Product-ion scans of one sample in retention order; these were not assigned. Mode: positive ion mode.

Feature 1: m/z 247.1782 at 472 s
[pk 111.1183 50, pk 124.0866 999, pk 125.0910 198, pk 148.0866 83, pk 165.1158 68, pk 189.1266 88, pk 221.1469 92, pk 222.1611 45]

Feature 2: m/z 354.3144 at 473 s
[pk 90.0905 61, pk 97.0986 72, pk 111.0621 70, pk 113.0772 61, pk 117.0761 59, pk 124.0899 75, pk 131.0892 72, pk 145.1051 68, pk 195.1216 66, pk 308.8982 63, pk 313.2959 371, pk 314.3015 86, pk 315.2987 82, pk 331.3051 999, pk 332.3070 188, pk 349.3101 127, pk 350.3152 140, pk 354.3183 727]

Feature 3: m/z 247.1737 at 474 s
[pk 80.9453 36, pk 123.9809 31, pk 124.0869 999, pk 125.0943 74, pk 148.0861 171, pk 164.9817 33, pk 189.1111 97, pk 206.1355 100, pk 207.1201 33]

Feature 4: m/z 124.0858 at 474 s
[pk 83.0575 54, pk 124.0863 999]

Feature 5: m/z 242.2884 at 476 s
[pk 85.1007 125, pk 139.1148 30, pk 143.1567 35, pk 145.0516 35, pk 170.1969 21, pk 179.1099 30, pk 186.1122 36, pk 242.2856 999]

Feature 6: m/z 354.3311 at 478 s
[pk 75.0247 212, pk 77.0064 129, pk 78.0040 78, pk 101.0591 91, pk 111.1192 91, pk 113.0244 83, pk 121.0704 75, pk 127.0898 78, pk 131.0899 340, pk 139.0759 72, pk 279.8204 107, pk 295.1636 70, pk 313.2946 560, pk 314.2924 102, pk 331.3006 999, pk 331.7432 75, pk 332.2998 129, pk 333.2965 222]

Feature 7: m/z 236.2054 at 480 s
[pk 124.0865 320, pk 124.1147 999, pk 133.1018 227, pk 159.1136 280, pk 194.0849 346, pk 219.1695 253, pk 234.1795 360]

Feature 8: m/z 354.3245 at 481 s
[pk 77.0055 248, pk 89.0427 60, pk 93.0389 72, pk 95.0173 228, pk 117.0731 73, pk 121.0619 52, pk 131.0904 171, pk 135.0825 55, pk 147.0862 132, pk 179.1568 60, pk 213.9831 55, pk 295.2941 65, pk 313.2918 241, pk 315.2900 65, pk 331.3025 999, pk 332.3093 203, pk 333.3051 87, pk 349.3213 107]

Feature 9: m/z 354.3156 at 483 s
[pk 77.0057 117, pk 95.0163 83, pk 107.0489 73, pk 111.1125 100, pk 113.0243 95, pk 117.0735 182, pk 145.1068 83, pk 147.0856 160, pk 236.1647 95, pk 289.2537 90, pk 308.8108 83, pk 310.1201 85, pk 313.2920 199, pk 331.3025 999, pk 332.3052 153, pk 333.3090 141, pk 349.3104 105, pk 354.3203 574]

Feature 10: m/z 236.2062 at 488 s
[pk 91.0584 676, pk 124.0843 705, pk 133.1018 940, pk 147.1131 822, pk 149.1336 793, pk 150.1227 911, pk 196.2020 999, pk 218.9122 558, pk 234.1830 970]

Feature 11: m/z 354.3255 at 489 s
[pk 79.0209 113, pk 80.9933 49, pk 95.0153 79, pk 107.0478 78, pk 113.0297 50, pk 117.0705 74, pk 123.9032 71, pk 131.0903 78, pk 149.1012 54, pk 198.2168 45, pk 253.2409 50, pk 302.2644 54, pk 313.2922 232, pk 314.2916 182, pk 331.2504 58, pk 331.3052 999, pk 332.3071 235, pk 349.3298 58]

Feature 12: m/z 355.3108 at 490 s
[pk 75.0252 261, pk 77.0051 196, pk 83.0887 104, pk 93.0411 68, pk 95.0141 170, pk 97.0457 83, pk 105.0353 76, pk 111.0610 96, pk 117.0728 370, pk 131.0884 142, pk 135.0824 94, pk 147.0854 132, pk 313.2943 252, pk 314.2966 200, pk 331.3024 999, pk 332.2982 217, pk 349.3117 203, pk 350.3115 87]

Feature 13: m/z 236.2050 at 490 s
[pk 105.0704 949, pk 118.0751 774, pk 127.0404 999, pk 131.0475 700, pk 133.1022 675, pk 137.1176 675, pk 148.0865 624, pk 152.0798 425, pk 161.0589 924, pk 183.1013 500, pk 202.1651 649, pk 207.1218 450]

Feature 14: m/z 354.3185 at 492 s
[pk 75.0242 70, pk 77.0029 104, pk 96.0133 55, pk 99.0634 164, pk 135.0822 121, pk 147.0833 284, pk 177.1312 56, pk 269.1363 67, pk 293.1716 72, pk 305.2836 68, pk 313.2949 539, pk 331.3038 999, pk 331.4041 60, pk 332.3068 200, pk 333.3087 103, pk 349.3166 139, pk 350.3113 63, pk 354.3195 540]

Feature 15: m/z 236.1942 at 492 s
[pk 105.0681 901, pk 150.1268 372, pk 172.1644 999, pk 173.1310 470, pk 192.1073 490, pk 207.1192 509, pk 219.1682 920, pk 222.0725 666]

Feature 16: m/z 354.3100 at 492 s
[pk 77.0065 151, pk 80.9482 91, pk 95.0164 104, pk 109.1010 68, pk 117.0741 78, pk 129.1072 97, pk 131.0907 102, pk 145.0914 60, pk 147.0828 130, pk 270.2538 76, pk 303.2710 63, pk 313.2885 203, pk 314.2924 60, pk 331.3011 999, pk 332.3036 89, pk 332.7907 65, pk 333.3065 57, pk 349.3276 130]

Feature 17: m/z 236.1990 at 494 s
[pk 117.0681 70, pk 121.1032 53, pk 124.0934 73, pk 143.0885 58, pk 154.1210 83, pk 159.1161 103, pk 164.0649 45, pk 179.0854 70, pk 179.1459 48, pk 190.1622 83, pk 217.1138 80, pk 220.1805 93, pk 236.1991 999]

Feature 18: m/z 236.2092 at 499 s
[pk 105.0704 425, pk 114.0034 684, pk 121.1006 573, pk 134.0963 629, pk 147.0936 555, pk 150.1282 777, pk 177.1272 481, pk 191.1117 684, pk 191.1868 444, pk 219.1685 388, pk 220.1754 999]

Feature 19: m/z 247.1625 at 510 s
[pk 124.0860 999, pk 125.0922 36, pk 148.0845 223, pk 149.0867 50, pk 165.1152 54, pk 187.1062 60, pk 189.0876 46, pk 207.1426 48, pk 247.1633 225]

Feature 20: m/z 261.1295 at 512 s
[pk 87.0432 93, pk 133.1001 68, pk 137.0634 65, pk 146.0757 51, pk 156.1545 107, pk 189.0878 76, pk 201.0891 73, pk 203.1805 62, pk 213.8639 71, pk 226.8802 59, pk 231.0267 73, pk 259.1856 51, pk 261.1329 999]

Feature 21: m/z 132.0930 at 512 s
[pk 77.0293 84, pk 86.0957 999]

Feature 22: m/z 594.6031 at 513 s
[pk 87.0477 130, pk 113.0626 49, pk 145.0931 57, pk 252.0876 43, pk 263.0612 38, pk 309.3320 222, pk 310.2147 45, pk 310.2729 47, pk 310.3120 999, pk 311.3096 108, pk 327.3404 184, pk 331.1673 47, pk 338.3437 42, pk 355.0684 73, pk 356.0620 40, pk 559.6768 40, pk 592.2413 50, pk 594.6061 203]

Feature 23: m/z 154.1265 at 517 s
[pk 83.0471 52, pk 95.0865 57, pk 140.9516 59, pk 154.1240 999]

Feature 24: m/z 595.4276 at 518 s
[pk 87.0433 85, pk 112.0346 71, pk 117.0901 141, pk 145.0879 115, pk 162.9073 71, pk 167.9212 68, pk 194.9916 100, pk 308.3331 73, pk 309.3235 264, pk 310.3108 999, pk 311.3144 359, pk 327.3471 405, pk 329.3487 100, pk 355.0696 73, pk 425.0108 91, pk 435.1847 73, pk 592.6117 85, pk 593.6017 676]

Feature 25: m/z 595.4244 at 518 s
[pk 87.0421 126, pk 117.0922 262, pk 157.1190 100, pk 175.1334 253, pk 214.1339 92, pk 224.1614 90, pk 230.1359 92, pk 285.8093 102, pk 308.8478 92, pk 309.3286 195, pk 310.3109 999, pk 311.0345 85, pk 311.3122 255, pk 327.3429 389, pk 338.3489 131, pk 561.3725 90, pk 593.5413 90, pk 593.5977 622]

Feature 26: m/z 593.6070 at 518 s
[pk 107.9681 49, pk 117.0890 79, pk 131.0915 62, pk 151.0420 49, pk 157.1209 67, pk 191.1313 58, pk 194.0502 59, pk 195.0645 46, pk 309.3245 46, pk 310.3095 999, pk 311.3186 113, pk 327.3412 64, pk 353.0524 51, pk 469.3452 46, pk 546.6808 48, pk 554.9641 46, pk 591.4269 65, pk 593.5989 225]

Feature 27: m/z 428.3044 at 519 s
[pk 134.0156 250, pk 141.0830 329, pk 171.0151 420, pk 173.1450 340, pk 180.1829 272, pk 181.9749 193, pk 213.0069 227, pk 229.0072 284, pk 253.2069 329, pk 263.8272 340, pk 409.2880 193, pk 425.3580 204, pk 426.2353 284, pk 426.3563 500, pk 428.3014 999]

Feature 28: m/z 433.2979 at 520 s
[pk 98.9831 297, pk 178.9539 84, pk 180.9749 79, pk 181.9777 97, pk 194.9982 150, pk 195.9921 95, pk 197.0127 342, pk 198.9963 195, pk 206.0183 105, pk 213.0066 250, pk 213.0323 84, pk 214.9870 155, pk 229.0011 258, pk 267.0897 110, pk 271.1573 82, pk 318.1118 137, pk 390.8105 142, pk 433.3007 999]

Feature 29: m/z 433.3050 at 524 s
[pk 98.9834 369, pk 179.0010 475, pk 180.9771 361, pk 196.9760 291, pk 197.0106 730, pk 198.9922 326, pk 210.9931 369, pk 213.0023 496, pk 214.9877 581, pk 218.9847 234, pk 220.0907 248, pk 229.0022 999, pk 231.0051 248, pk 249.0107 538, pk 270.1039 255, pk 299.1039 276, pk 317.1014 248, pk 431.2082 248]

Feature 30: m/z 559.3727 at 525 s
[pk 87.0289 397, pk 87.0430 821, pk 139.0700 288, pk 143.0542 288, pk 167.0654 356, pk 173.1544 328, pk 176.0631 233, pk 177.1177 712, pk 190.8976 479, pk 227.0733 753, pk 429.2863 288, pk 497.3195 301, pk 544.3058 301, pk 553.5038 219, pk 556.3742 999, pk 557.4254 452]

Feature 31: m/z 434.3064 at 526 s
[pk 98.9852 736, pk 116.0185 164, pk 175.1500 164, pk 179.0004 158, pk 180.9809 327, pk 183.0029 181, pk 197.0120 356, pk 213.0077 561, pk 214.9853 327, pk 229.0023 935, pk 231.0071 280, pk 232.0164 298, pk 247.0176 543, pk 281.1101 193, pk 283.0851 205, pk 353.1706 245, pk 418.1885 234, pk 434.3000 999]

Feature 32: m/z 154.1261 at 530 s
[pk 95.0820 70, pk 113.0603 65, pk 154.1258 999]

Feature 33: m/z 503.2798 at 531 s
[pk 117.0734 56, pk 141.9587 61, pk 145.0457 72, pk 156.0209 66, pk 209.9117 93, pk 287.8008 88, pk 295.1886 90, pk 299.9063 112, pk 309.2781 58, pk 321.8344 58, pk 347.8226 77, pk 354.2351 61, pk 442.6544 98, pk 457.2817 154, pk 483.3383 114, pk 501.0428 82, pk 501.3102 101, pk 503.2823 999]

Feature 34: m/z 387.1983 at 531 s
[pk 97.1030 96, pk 173.1358 67, pk 179.9689 52, pk 180.9839 87, pk 256.0862 64, pk 257.1872 70, pk 304.3050 55, pk 329.1534 79, pk 338.3452 131, pk 339.3352 55, pk 341.1971 76, pk 342.1893 169, pk 343.3510 82, pk 385.2078 55, pk 385.2567 384, pk 385.2894 175, pk 387.2002 999]

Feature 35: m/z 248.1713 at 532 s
[pk 80.9488 101, pk 119.0876 63, pk 124.0574 52, pk 124.0876 999, pk 148.0915 84, pk 187.1509 42, pk 191.1558 61, pk 220.1645 52, pk 223.0532 40]

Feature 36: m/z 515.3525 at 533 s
[pk 81.0336 142, pk 89.0614 77, pk 119.0517 88, pk 145.0498 83, pk 150.0519 68, pk 180.8689 74, pk 185.1329 74, pk 190.9050 171, pk 199.1480 80, pk 252.2590 80, pk 256.2586 71, pk 283.2583 77, pk 290.8309 100, pk 308.8466 80, pk 453.0012 91, pk 490.7068 71, pk 513.5051 137, pk 515.3560 999]

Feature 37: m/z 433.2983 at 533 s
[pk 107.9689 171, pk 179.0017 195, pk 180.9809 202, pk 182.9961 205, pk 194.9939 185, pk 197.0126 287, pk 198.9915 168, pk 210.9924 150, pk 213.0089 558, pk 214.0076 164, pk 214.9908 301, pk 215.9913 181, pk 216.9992 253, pk 229.0017 284, pk 232.9964 637, pk 336.0865 178, pk 351.1863 154, pk 433.2942 999]

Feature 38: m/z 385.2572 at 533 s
[pk 82.0730 116, pk 85.1010 127, pk 88.0434 119, pk 109.1024 152, pk 111.1183 65, pk 161.9714 101, pk 169.0063 80, pk 283.1526 145, pk 335.1953 138, pk 339.3499 72, pk 341.1940 156, pk 383.1804 156, pk 383.2779 195, pk 383.3643 76, pk 385.2577 999]

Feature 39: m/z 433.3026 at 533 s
[pk 194.9977 163, pk 197.0163 135, pk 198.0144 98, pk 210.9890 90, pk 213.0078 253, pk 214.9885 90, pk 216.0139 65, pk 228.9997 214, pk 230.0019 57, pk 235.9975 73, pk 247.0085 77, pk 281.0643 57, pk 281.1023 151, pk 283.0862 79, pk 308.1636 79, pk 311.2392 94, pk 315.1162 59, pk 433.3015 999]

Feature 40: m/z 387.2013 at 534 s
[pk 80.9483 93, pk 84.0891 61, pk 85.1001 71, pk 86.0981 66, pk 156.0472 56, pk 184.1664 68, pk 191.0009 46, pk 197.0598 80, pk 244.0511 46, pk 256.8900 39, pk 294.8109 46, pk 312.1756 63, pk 339.3494 73, pk 341.3613 44, pk 343.1971 54, pk 347.0723 49, pk 385.2595 317, pk 387.2018 999]

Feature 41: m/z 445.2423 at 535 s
[pk 90.9734 64, pk 107.9680 111, pk 128.0654 114, pk 140.0437 174, pk 165.0725 131, pk 177.0906 124, pk 189.1693 64, pk 240.8926 80, pk 275.8846 77, pk 341.0185 127, pk 389.2708 77, pk 399.2358 90, pk 407.7982 74, pk 418.1577 67, pk 425.2982 87, pk 443.3320 342, pk 445.2441 999]

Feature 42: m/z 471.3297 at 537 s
[pk 156.0933 67, pk 171.0139 48, pk 188.1162 69, pk 202.1396 46, pk 214.9871 55, pk 218.9803 62, pk 268.2227 43, pk 271.9752 57, pk 284.8133 53, pk 302.7838 65, pk 318.8621 50, pk 368.7655 67, pk 452.3180 69, pk 466.0643 65, pk 468.2851 77, pk 468.3416 53, pk 469.2910 50, pk 471.3278 999]

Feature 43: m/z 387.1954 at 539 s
[pk 122.0976 51, pk 150.1352 74, pk 341.1943 142, pk 385.1836 71, pk 385.2435 182, pk 387.1978 999]

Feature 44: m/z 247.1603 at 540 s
[pk 80.9472 77, pk 124.0868 999, pk 125.0934 112, pk 148.0901 46, pk 151.1995 114, pk 165.1144 75, pk 189.1095 77, pk 191.0551 62, pk 206.1406 37]

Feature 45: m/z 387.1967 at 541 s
[pk 89.0592 55, pk 147.1188 83, pk 149.0189 42, pk 341.1966 156, pk 371.2218 49, pk 385.1937 51, pk 385.2556 81, pk 385.3011 168, pk 387.1949 999]

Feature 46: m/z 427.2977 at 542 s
[pk 133.0885 116, pk 184.0689 94, pk 227.0682 72, pk 284.8188 75, pk 319.2860 53, pk 359.0302 50, pk 360.7039 150, pk 370.1222 91, pk 379.2438 113, pk 379.2962 69, pk 384.7396 91, pk 408.3349 75, pk 409.3892 66, pk 410.1138 85, pk 425.2226 69, pk 425.2791 50, pk 425.3160 66, pk 427.3038 999]

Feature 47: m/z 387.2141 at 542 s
[pk 80.9452 506, pk 90.9754 352, pk 105.0690 521, pk 179.0740 394, pk 180.9181 408, pk 218.1176 366, pk 268.2634 422, pk 294.8002 506, pk 304.0994 408, pk 314.9300 858, pk 322.0466 478, pk 327.2487 408, pk 341.1852 352, pk 359.2017 324, pk 384.3306 338, pk 385.2545 999, pk 385.2857 619, pk 385.3200 296]

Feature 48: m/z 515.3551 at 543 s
[pk 138.0542 86, pk 168.9181 113, pk 181.9469 155, pk 182.9926 77, pk 185.9469 89, pk 186.1351 119, pk 190.9040 268, pk 271.9417 125, pk 296.1750 77, pk 309.8430 83, pk 365.9944 110, pk 389.7725 71, pk 390.7459 95, pk 406.7692 101, pk 416.1968 77, pk 512.3698 184, pk 513.4752 80, pk 515.3536 999]

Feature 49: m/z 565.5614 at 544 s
[pk 117.0963 199, pk 137.1076 120, pk 143.9995 120, pk 247.8301 117, pk 274.1938 117, pk 281.2939 145, pk 282.2811 665, pk 283.2816 277, pk 309.3295 287, pk 310.3101 851, pk 311.3129 233, pk 312.2475 123, pk 327.3345 142, pk 328.3446 343, pk 562.3292 189, pk 563.3281 132, pk 563.3726 123, pk 565.5664 999]

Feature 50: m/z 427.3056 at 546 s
[pk 85.1010 65, pk 160.0568 60, pk 163.1121 58, pk 207.1324 67, pk 241.0443 54, pk 251.1934 67, pk 261.0170 35, pk 275.1003 83, pk 287.1460 48, pk 302.8130 65, pk 310.7905 35, pk 315.1197 50, pk 366.7788 69, pk 371.1719 56, pk 379.2076 50, pk 413.3281 48, pk 425.2774 40, pk 427.3047 999]

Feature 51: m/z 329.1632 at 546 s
[pk 83.0493 91, pk 123.1146 97, pk 155.0637 88, pk 162.9079 51, pk 163.9055 86, pk 180.9175 51, pk 184.8881 63, pk 225.1112 94, pk 227.0649 49, pk 229.0637 66, pk 269.1761 83, pk 282.2824 74, pk 283.2805 80, pk 284.8098 51, pk 284.9801 68, pk 310.3110 143, pk 327.2216 103, pk 329.1602 999]

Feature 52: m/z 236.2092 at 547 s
[pk 105.0686 390, pk 133.0990 414, pk 134.1019 242, pk 138.1320 257, pk 149.1297 156, pk 150.1285 999, pk 171.1165 218, pk 178.0765 140, pk 193.2015 304, pk 201.1284 211, pk 208.1686 148, pk 218.1888 172]

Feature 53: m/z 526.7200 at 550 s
[pk 80.9483 99, pk 89.0596 118, pk 99.0790 108, pk 124.9999 84, pk 162.9056 77, pk 188.9045 77, pk 190.9028 999, pk 192.9069 71, pk 193.1066 84, pk 203.1342 96, pk 284.2969 80, pk 334.1459 80, pk 369.1286 77, pk 399.1683 80, pk 489.4831 99, pk 495.8265 87, pk 508.4123 93, pk 524.3207 189]

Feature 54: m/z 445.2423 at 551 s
[pk 138.0565 72, pk 142.9474 81, pk 157.0851 112, pk 223.0125 109, pk 242.8444 48, pk 256.2206 85, pk 342.1937 75, pk 359.0277 63, pk 360.0338 69, pk 360.9606 94, pk 362.7549 51, pk 377.9466 85, pk 399.2238 130, pk 439.8471 87, pk 443.2396 75, pk 443.2926 69, pk 443.3329 353, pk 445.2390 999]

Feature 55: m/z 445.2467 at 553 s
[pk 80.9463 90, pk 107.0845 97, pk 199.0754 60, pk 207.0372 107, pk 270.9178 77, pk 277.1512 60, pk 295.1904 60, pk 340.1365 70, pk 341.0260 97, pk 357.1872 90, pk 358.9762 63, pk 399.1390 67, pk 400.2340 57, pk 413.1276 80, pk 429.0829 184, pk 443.2888 207, pk 443.3308 558, pk 445.2408 999]

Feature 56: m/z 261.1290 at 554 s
[pk 161.0935 54, pk 164.1195 72, pk 209.0075 57, pk 223.8175 46, pk 232.2131 74, pk 233.8985 74, pk 259.1115 74, pk 261.1319 999]

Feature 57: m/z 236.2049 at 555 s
[pk 105.0687 25, pk 106.0707 30, pk 110.0950 23, pk 131.0857 25, pk 133.0991 104, pk 133.1189 35, pk 135.1129 49, pk 147.1137 28, pk 150.1297 109, pk 159.1127 44, pk 176.1415 47, pk 201.1596 25, pk 202.1695 21, pk 207.1259 18, pk 218.1881 19, pk 219.1670 22, pk 232.9973 22, pk 236.2014 999]

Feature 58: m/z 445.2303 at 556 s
[pk 107.9668 259, pk 117.0975 221, pk 175.1343 162, pk 227.0754 130, pk 245.9253 189, pk 260.8920 178, pk 275.8764 103, pk 278.8042 113, pk 287.0005 124, pk 342.1980 124, pk 399.2332 578, pk 412.1784 281, pk 414.8379 216, pk 429.0802 216, pk 432.3871 205, pk 443.3025 540, pk 443.3412 999, pk 443.4468 162]

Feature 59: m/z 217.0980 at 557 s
[pk 216.0633 122, pk 216.1175 53, pk 216.1460 94, pk 217.1042 999, pk 217.1590 179]

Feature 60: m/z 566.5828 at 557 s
[pk 281.2963 199, pk 282.2804 903, pk 283.2838 176, pk 284.2881 38, pk 299.3069 216, pk 300.3113 46, pk 309.3276 163, pk 310.3119 999, pk 311.3142 197, pk 327.3369 183]

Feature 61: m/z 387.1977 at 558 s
[pk 190.9036 38, pk 213.1633 60, pk 219.0616 48, pk 228.1678 54, pk 283.1553 45, pk 283.2463 43, pk 332.0947 56, pk 339.3435 27, pk 340.3386 27, pk 341.1964 46, pk 342.3561 25, pk 385.2590 191, pk 385.2920 126, pk 387.2020 999]

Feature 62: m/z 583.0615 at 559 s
[pk 80.9492 538, pk 81.0302 492, pk 185.0302 477, pk 193.1907 507, pk 215.1615 784, pk 282.2795 891, pk 287.6913 477, pk 305.8789 646, pk 322.2064 722, pk 331.2311 507, pk 389.2545 630, pk 447.2887 845, pk 461.4558 538, pk 558.0176 999, pk 560.6233 507, pk 560.8568 661, pk 580.3865 799, pk 580.9002 553]

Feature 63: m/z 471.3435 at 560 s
[pk 132.0971 344, pk 138.9056 458, pk 150.0236 393, pk 157.0840 524, pk 171.0128 311, pk 190.9091 999, pk 191.1809 491, pk 226.2255 655, pk 291.9684 344, pk 293.1253 344, pk 307.1135 393, pk 333.2422 360, pk 353.8122 344, pk 384.7263 426, pk 402.9720 344, pk 403.0486 589, pk 409.2362 295, pk 423.3264 524]

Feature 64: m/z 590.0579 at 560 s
[pk 81.0314 32, pk 87.0400 35, pk 117.0919 46, pk 309.3290 50, pk 310.2968 62, pk 587.5471 999, pk 588.5543 634, pk 590.0623 119]

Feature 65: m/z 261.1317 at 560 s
[pk 118.9708 102, pk 132.0797 88, pk 201.1429 75, pk 205.0909 75, pk 220.0753 65, pk 231.0285 88, pk 254.8976 88, pk 261.1294 999]

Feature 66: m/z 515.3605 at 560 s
[pk 99.1146 69, pk 168.9166 106, pk 190.9081 125, pk 208.9180 66, pk 221.2223 66, pk 255.1287 85, pk 281.0530 77, pk 290.8257 117, pk 299.0668 72, pk 307.8582 58, pk 308.8423 90, pk 331.8674 80, pk 363.1715 85, pk 371.1758 69, pk 400.2039 66, pk 512.5026 85, pk 513.3865 146, pk 515.3569 999]

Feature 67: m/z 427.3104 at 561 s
[pk 81.0325 918, pk 90.9763 567, pk 175.1220 486, pk 191.1051 945, pk 260.1395 918, pk 260.9845 540, pk 301.3102 486, pk 336.3330 756, pk 371.7243 999, pk 381.2990 459, pk 383.8683 567, pk 395.2356 540, pk 423.3129 432, pk 425.0811 675, pk 425.2266 594, pk 425.2784 540, pk 425.3381 567]

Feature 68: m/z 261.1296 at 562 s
[pk 175.0536 89, pk 184.0816 107, pk 206.8564 55, pk 237.1053 77, pk 261.1299 999]

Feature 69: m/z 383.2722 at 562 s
[pk 87.0331 90, pk 90.9679 97, pk 100.0745 87, pk 109.1022 114, pk 111.1167 110, pk 139.1099 100, pk 149.1313 114, pk 171.1360 74, pk 181.1604 110, pk 267.1253 74, pk 303.2999 94, pk 327.2400 80, pk 338.3474 227, pk 341.3542 87, pk 381.1586 107, pk 381.1846 87, pk 381.2186 137, pk 383.2749 999]

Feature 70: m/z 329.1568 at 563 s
[pk 124.0892 58, pk 155.1067 58, pk 190.0719 63, pk 193.1221 39, pk 194.8615 82, pk 225.1032 46, pk 231.8960 46, pk 282.2780 90, pk 283.1495 77, pk 283.1721 75, pk 283.8232 90, pk 285.1590 65, pk 307.8843 63, pk 327.2236 97, pk 327.3803 73, pk 329.1570 999]

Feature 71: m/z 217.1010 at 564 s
[pk 80.9441 957, pk 126.0596 999, pk 151.9362 916, pk 201.1167 957]

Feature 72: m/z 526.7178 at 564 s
[pk 90.9754 63, pk 133.0879 61, pk 137.1344 71, pk 185.1104 58, pk 188.1470 66, pk 190.9028 999, pk 191.9095 180, pk 208.0273 71, pk 208.9001 68, pk 208.9189 102, pk 255.1591 54, pk 361.1454 58, pk 366.8990 78, pk 408.2539 61, pk 463.2355 58, pk 511.3035 58, pk 524.3140 163, pk 524.5563 58]

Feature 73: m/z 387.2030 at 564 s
[pk 82.9456 66, pk 207.1267 66, pk 240.1140 78, pk 283.1457 78, pk 300.1381 44, pk 333.7583 69, pk 339.3523 131, pk 340.3485 55, pk 341.1949 328, pk 383.6507 60, pk 383.9108 39, pk 385.1687 53, pk 385.2631 376, pk 385.3857 62, pk 387.2000 999]

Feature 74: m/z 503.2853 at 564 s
[pk 87.0404 80, pk 105.9226 49, pk 106.0290 91, pk 233.1674 55, pk 237.1460 63, pk 247.1679 63, pk 336.2609 71, pk 336.9857 63, pk 360.2142 115, pk 388.8567 69, pk 457.2597 71, pk 458.2824 74, pk 466.9580 60, pk 469.7100 69, pk 477.3903 58, pk 500.3373 63, pk 501.3299 222, pk 503.2865 999]

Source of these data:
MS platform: maXis
Study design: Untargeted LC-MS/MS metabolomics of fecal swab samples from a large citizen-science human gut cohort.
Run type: blank
Data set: AmericanGut3K dataset
